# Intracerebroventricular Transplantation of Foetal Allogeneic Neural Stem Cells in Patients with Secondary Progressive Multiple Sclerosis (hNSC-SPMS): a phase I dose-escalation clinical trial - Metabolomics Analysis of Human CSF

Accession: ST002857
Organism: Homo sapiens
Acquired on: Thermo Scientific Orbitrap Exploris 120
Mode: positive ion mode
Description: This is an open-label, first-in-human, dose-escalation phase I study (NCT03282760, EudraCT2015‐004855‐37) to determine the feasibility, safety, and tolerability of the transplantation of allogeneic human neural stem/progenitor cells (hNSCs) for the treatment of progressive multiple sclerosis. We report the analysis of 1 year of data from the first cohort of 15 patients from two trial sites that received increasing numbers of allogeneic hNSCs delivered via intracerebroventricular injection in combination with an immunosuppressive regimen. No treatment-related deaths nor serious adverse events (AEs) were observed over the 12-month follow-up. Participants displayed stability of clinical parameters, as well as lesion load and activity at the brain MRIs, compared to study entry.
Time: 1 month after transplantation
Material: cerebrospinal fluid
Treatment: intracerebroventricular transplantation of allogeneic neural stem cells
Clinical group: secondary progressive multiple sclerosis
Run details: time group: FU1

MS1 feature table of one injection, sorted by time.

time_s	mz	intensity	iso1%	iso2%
14	148.9584	4.7e4	-	-
15	101.0117	7.6e4	-	-
15	275.8888	1.6e5	-	-
15	254.3779	4.5e4	-	-
16	292.3757	2.1e5	-	-
17	101.0118	7.7e4	-	-
17	217.0032	4.9e4	-	-
18	255.3755	1.4e5	-	-
18	485.8121	1.0e5	-	-
18	291.3781	7.1e4	-	-
18	246.3701	4.7e4	-	-
19	303.8838	2.3e5	-	-
19	259.4019	6.8e4	-	-
19	266.8835	1.4e5	-	-
19	264.3808	5.2e4	-	-
20	177.9671	5.1e4	-	-
20	112.5198	7.8e4	-	-
21	99.0138	4.2e5	-	-
22	149.9560	3.0e5	-	-
23	110.5219	1.1e5	-	-
24	186.9926	7.4e4	-	-
24	169.9976	4.5e4	-	-
26	110.5219	9.9e4	-	-
26	258.8865	5.1e4	-	-
28	204.9668	1.2e5	-	-
28	101.0118	9.5e4	-	-
29	112.5198	5.0e4	-	-
29	236.9387	8.8e4	-	-
29	183.9883	4.5e4	-	-
29	128.9509	8.4e4	-	-
31	112.5198	4.7e4	-	-
32	110.5218	7.9e4	-	-
32	184.9609	7.6e4	-	-
32	187.9596	5.4e4	-	-
32	159.9618	8.2e4	-	-
32	99.0138	3.4e5	-	-
32	174.9765	4.8e4	-	-
32	87.0918	4.5e4	-	-
34	110.5219	1.2e5	-	-
34	101.0118	7.2e4	-	-
34	163.9402	4.8e4	-	-
34	99.0139	3.2e5	-	-
34	227.9828	4.9e4	-	-
35	103.0532	5.5e5	-	-
35	233.6179	3.1e5	27	-
35	98.0346	2.4e5	-	-
35	125.0397	1.3e5	-	-
35	284.5801	6.4e4	-	-
36	239.9666	6.4e5	10	-
36	167.0128	6.3e5	-	-
36	255.9390	3.8e5	16	-
36	91.0277	3.6e5	-	-
36	103.5426	2.8e5	-	-
36	97.0545	2.6e5	-	-
36	110.5417	2.6e5	-	-
36	119.0141	2.2e5	-	-
36	84.9599	2.2e5	-	-
36	107.0398	1.9e5	-	-
36	286.0259	1.8e5	-	-
36	82.0224	1.8e5	-	-
36	109.5607	1.7e5	-	-
36	92.5225	1.7e5	-	-
36	99.0335	1.7e5	-	-
36	216.9507	1.4e5	-	-
36	78.0369	1.3e5	-	-
36	70.5143	1.3e5	-	-
36	165.0509	1.2e5	-	-
36	317.5726	1.2e5	-	-
36	88.5210	1.1e5	-	-
36	221.6178	7.8e4	-	-
36	93.0337	5.5e4	-	-
36	218.9836	6.1e5	19	23
36	103.0535	5.4e5	-	-
36	143.9969	4.9e5	-	-
36	99.5314	4.2e5	-	-
36	82.0395	3.4e5	-	-
36	95.5458	3.1e5	-	-
36	257.9772	2.6e5	-	-
36	118.0350	2.5e5	-	-
36	243.0536	2.3e5	-	-
36	156.0142	2.1e5	-	-
36	114.9717	1.9e5	-	-
36	80.5320	1.9e5	-	-
36	104.5417	1.7e5	-	-
36	88.0233	1.7e5	-	-
36	130.5221	1.6e5	-	-
36	140.0277	1.5e5	-	-
36	87.5344	1.5e5	-	-
36	101.0963	1.5e5	-	-
36	242.9948	1.5e5	-	-
36	270.0310	1.3e5	-	-
36	174.0247	1.3e5	-	-
36	142.0350	1.2e5	-	-
36	471.2077	1.2e5	-	-
36	234.9612	1.1e5	-	-
36	249.9257	1.1e5	-	-
36	337.9697	1.1e5	-	-
36	424.9558	1.0e5	-	-
36	288.9560	9.7e4	-	-
36	201.9738	9.4e4	-	-
36	184.0455	9.2e4	-	-
36	296.9655	9.2e4	-	-
36	274.9393	9.1e4	-	-
36	413.8708	9.1e4	-	-
36	354.0819	8.6e4	-	-
36	385.8756	8.0e4	-	-
36	303.0273	7.9e4	-	-
36	256.0153	6.6e4	-	-
36	270.9462	5.8e4	-	-
36	177.0509	5.6e4	-	-
36	208.0455	5.3e4	-	-
36	139.5273	5.0e5	-	-
36	168.0506	5.0e5	13	22
36	261.0055	4.8e5	-	-
36	103.0546	4.3e5	-	-
36	280.0630	3.9e5	47	-
36	97.5517	3.9e5	-	-
36	284.0216	3.4e5	26	37
36	75.0323	3.1e5	-	-
36	93.0390	2.5e5	-	-
36	103.5482	2.2e5	-	-
36	282.0310	1.7e5	-	-
36	84.0341	1.6e5	-	-
36	262.0063	1.6e5	-	-
36	423.9551	1.6e5	-	-
36	281.0616	1.5e5	-	-
36	245.9947	1.3e5	-	-
36	90.0467	1.3e5	-	-
36	231.0351	1.3e5	-	-
36	195.0615	1.3e5	-	-
36	260.0103	1.3e5	-	-
36	273.9496	1.3e5	-	-
36	164.0669	1.2e5	-	-
36	127.0029	1.1e5	-	-
36	140.0557	1.1e5	-	-
36	283.0262	9.5e4	-	-
36	130.1591	6.8e4	-	-
36	85.0280	6.6e4	-	-
36	299.9639	6.4e4	-	-
36	368.1556	5.8e4	-	-
36	192.0617	4.5e4	-	-
36	170.0411	6.4e5	20	29
36	218.1570	3.7e5	25	-
36	97.0534	3.3e5	-	-
36	317.0725	3.3e5	-	-
36	147.0251	3.0e5	-	-
36	156.0506	2.7e5	-	-
36	80.0343	2.0e5	-	-
36	309.9746	1.9e5	28	-
36	134.0450	1.9e5	-	-
36	250.9606	1.8e5	-	-
36	182.9625	1.7e5	-	-
36	90.0455	1.6e5	-	-
36	102.0552	1.6e5	-	-
36	92.5405	1.5e5	-	-
36	111.0606	1.4e5	-	-
36	284.0802	1.3e5	-	-
36	206.6490	1.2e5	-	-
36	114.5585	1.1e5	-	-
36	103.5608	1.1e5	-	-
36	246.9447	1.0e5	-	-
36	287.9593	1.0e5	-	-
36	161.0295	1.0e5	-	-
36	263.0030	9.8e4	-	-
36	276.9480	7.7e4	-	-
36	232.1726	7.3e4	-	-
36	399.2594	6.8e4	-	-
36	90.0551	6.4e4	-	-
36	216.0005	6.0e4	-	-
37	103.5517	7.0e5	-	-
37	244.9468	6.2e5	-	-
37	108.0734	2.1e5	-	-
37	242.6232	2.1e5	31	-
37	103.0506	1.7e5	-	-
37	116.5866	1.3e5	-	-
37	318.0711	1.2e5	-	-
37	227.9445	1.1e5	-	-
37	243.5538	1.1e5	-	-
37	202.9707	7.9e4	-	-
37	104.0534	7.0e4	-	-
37	136.0081	5.8e4	-	-
37	87.0806	2.8e5	-	-
37	130.0863	2.0e5	-	-
37	128.5198	1.9e5	-	-
37	140.5261	1.4e5	-	-
37	76.0395	1.2e5	-	-
37	99.0442	1.1e5	-	-
37	116.0707	9.4e4	-	-
37	425.9526	8.2e4	-	-
37	74.0964	7.4e5	-	-
37	286.9586	2.5e5	-	-
37	143.9969	1.5e5	-	-
37	133.0973	1.5e5	-	-
37	400.9389	1.3e5	-	-
37	84.0810	1.2e5	-	-
37	92.5416	1.1e5	-	-
37	291.9764	3.9e5	-	-
37	250.9499	3.3e5	-	-
37	610.8822	9.2e4	-	-
37	253.9095	9.0e4	-	-
37	225.9147	7.1e4	-	-
38	522.8999	7.4e5	36	35
38	590.8874	6.4e5	33	32
38	205.9578	4.3e5	-	-
38	177.9961	2.5e5	-	-
38	795.8511	1.8e5	76	-
38	358.9299	1.7e5	-	-
38	426.9173	1.6e5	-	-
38	334.9151	1.5e5	-	-
38	772.3545	1.5e5	-	-
38	293.9740	1.2e5	-	-
38	266.9274	9.9e4	-	-
38	630.8802	7.4e4	-	-
38	412.0936	6.3e4	-	-
38	658.8745	7.3e5	27	-
38	140.0683	7.3e5	-	-
38	850.8377	4.0e5	62	-
38	817.3452	2.4e5	-	-
38	646.8756	2.1e5	-	-
38	402.9026	1.4e5	-	-
38	919.3262	1.4e5	100	-
38	681.3700	1.4e5	-	-
38	806.8476	1.0e5	-	-
38	606.8649	9.8e4	-	-
38	305.0570	8.2e4	-	-
38	316.9707	7.7e4	-	-
38	878.8132	7.3e4	-	-
38	714.8629	5.6e5	46	-
38	782.8505	4.4e5	48	-
38	896.3297	3.6e5	40	-
38	918.8255	2.7e5	51	-
38	589.8854	2.6e5	-	-
38	321.2401	2.1e5	-	-
38	722.8510	2.0e5	-	-
38	885.3328	1.9e5	-	-
38	734.3494	1.5e5	123	-
38	177.0611	1.3e5	-	-
38	756.8443	1.3e5	-	-
38	858.8264	1.2e5	-	-
38	538.8774	1.1e5	-	-
38	288.9184	1.1e5	-	-
38	810.8268	9.9e4	-	-
39	929.8225	7.6e5	66	17
39	828.3430	6.4e5	54	-
39	692.3679	6.2e5	102	-
39	220.9346	5.8e5	-	-
39	963.8164	5.8e5	42	-
39	658.3741	5.4e5	-	-
39	492.8842	4.8e5	-	-
39	293.2087	4.2e5	-	-
39	365.1935	3.9e5	-	-
39	930.3240	3.8e5	131	-
39	169.0947	2.4e5	-	-
39	749.3575	2.1e5	-	-
39	298.1874	2.1e5	-	-
39	83.0217	2.0e5	-	-
39	209.0785	1.8e5	-	-
39	790.8388	1.7e5	-	-
39	953.3210	1.7e5	130	-
39	802.3361	1.7e5	-	-
39	531.0139	1.6e5	-	-
39	291.1930	1.5e5	-	-
39	259.0641	1.5e5	-	-
39	467.1020	1.5e5	-	-
39	146.1652	1.4e5	-	-
39	836.3300	1.3e5	-	-
39	942.3234	1.1e5	-	-
39	863.3376	1.1e5	-	-
39	122.0578	1.1e5	-	-
39	161.1284	1.0e5	-	-
39	642.8633	7.6e5	-	-
39	718.8380	7.5e5	-	-
39	726.3618	7.4e5	20	-
39	760.3552	7.0e5	62	-
39	270.9777	6.1e5	-	-
39	801.8355	5.7e5	-	-
39	786.8251	5.4e5	-	-
39	835.8292	4.7e5	-	-
39	174.9380	4.5e5	-	-
39	628.8591	4.3e5	-	-
39	191.0766	4.3e5	-	-
39	381.2976	4.2e5	-	-
39	560.8718	4.1e5	-	-
39	185.0420	4.0e5	-	-
39	608.8688	3.3e5	-	-
39	411.0938	3.1e5	-	-
39	764.8332	2.8e5	-	-
39	707.1695	2.7e5	-	-
39	567.3904	2.3e5	-	-
39	631.8673	2.3e5	-	-
39	779.8393	2.3e5	-	-
39	708.1699	2.3e5	-	-
39	768.3424	2.2e5	91	-
39	847.8271	2.2e5	-	-
39	813.3334	2.0e5	-	-
39	870.3236	1.9e5	-	-
39	383.2041	1.8e5	-	-
39	463.0265	1.8e5	-	-
39	643.3650	1.7e5	-	-
39	904.3175	1.7e5	-	-
39	666.3623	1.6e5	-	-
39	185.1148	1.6e5	-	-
39	200.0407	1.5e5	-	-
39	156.0421	1.4e5	-	-
39	319.2244	1.4e5	-	-
39	263.0561	1.3e5	-	-
39	337.0750	1.2e5	-	-
39	688.8568	1.0e5	-	-
39	700.8545	1.0e5	-	-
39	135.0029	7.3e5	-	-
39	650.8504	7.3e5	-	-
39	601.3843	6.8e5	-	-
39	424.8972	5.4e5	-	-
39	356.9100	5.0e5	-	-
39	106.9508	3.3e5	-	-
39	244.9237	3.1e5	-	-
39	166.0475	1.4e5	-	-
39	649.1247	1.3e5	-	-
39	178.0587	2.0e5	-	-
39	277.2138	1.4e5	-	-
40	287.0703	2.6e5	-	-
40	575.1058	1.5e5	-	-
40	150.9323	5.5e5	-	-
40	441.1886	4.2e5	-	-
40	774.6264	3.6e5	-	-
40	635.1472	2.4e5	54	-
40	562.1289	1.3e5	-	-
40	709.1675	1.1e5	-	-
40	456.6995	5.2e5	-	-
40	340.7821	5.2e5	-	-
40	396.7437	4.7e5	-	-
40	270.7976	7.5e5	-	-
40	330.7533	7.3e5	-	-
40	98.9190	7.3e5	-	-
40	554.6458	6.6e5	-	-
40	225.0345	6.5e5	-	-
40	378.7291	5.3e5	-	-
40	142.9005	5.0e5	-	-
40	274.7918	5.0e5	-	-
40	316.9863	4.0e5	-	-
40	328.7563	3.6e5	-	-
40	504.8716	3.4e5	-	-
40	214.8360	3.4e5	-	-
40	374.9451	2.4e5	-	-
40	320.7705	2.0e5	-	-
40	718.6597	1.7e5	-	-
40	259.0277	1.7e5	-	-
41	786.4366	7.5e5	-	-
41	544.6170	7.4e5	-	-
41	506.6262	7.1e5	-	-
41	151.0478	7.1e5	-	-
41	366.9132	6.7e5	-	-
41	846.5885	6.7e5	-	-
41	152.0318	6.2e5	-	-
41	386.7148	6.2e5	-	-
41	504.6293	6.1e5	-	-
41	424.8718	6.1e5	-	-
41	564.5850	5.8e5	-	-
41	798.4169	5.5e5	-	-
41	482.8304	5.5e5	-	-
41	450.6648	5.5e5	-	-
41	308.9546	5.3e5	-	-
41	422.8749	5.2e5	-	-
41	508.6234	4.9e5	-	-
41	562.5878	4.9e5	-	-
41	730.6718	4.7e5	-	-
41	602.5757	4.6e5	-	-
41	848.5856	4.5e5	-	-
41	622.5437	4.4e5	-	-
41	540.7892	4.2e5	-	-
41	612.5610	4.0e5	-	-
41	444.6735	3.9e5	-	-
41	156.0767	3.9e5	-	-
41	484.8274	3.9e5	-	-
41	212.8389	3.8e5	-	-
41	250.9959	3.8e5	-	-
41	554.6022	3.7e5	-	-
41	542.7861	3.2e5	-	-
41	480.8334	3.0e5	-	-
41	600.7465	2.9e5	-	-
41	185.0323	2.9e5	-	-
41	426.8687	2.8e5	-	-
41	502.8745	2.2e5	-	-
41	612.7572	7.6e5	-	-
41	786.6331	7.3e5	-	-
41	672.7129	7.1e5	-	-
41	498.8367	6.9e5	-	-
41	844.5916	6.8e5	-	-
41	145.0491	5.7e5	-	-
41	728.6743	5.1e5	-	-
41	164.0294	5.1e5	-	-
41	550.8046	4.8e5	-	-
41	614.7543	4.6e5	-	-
41	90.0550	4.3e5	-	-
41	726.6773	3.7e5	-	-
41	436.8840	3.5e5	-	-
41	556.7954	2.8e5	-	-
41	666.7217	2.6e5	-	-
41	221.0245	2.5e5	-	-
41	310.9517	1.2e5	-	-
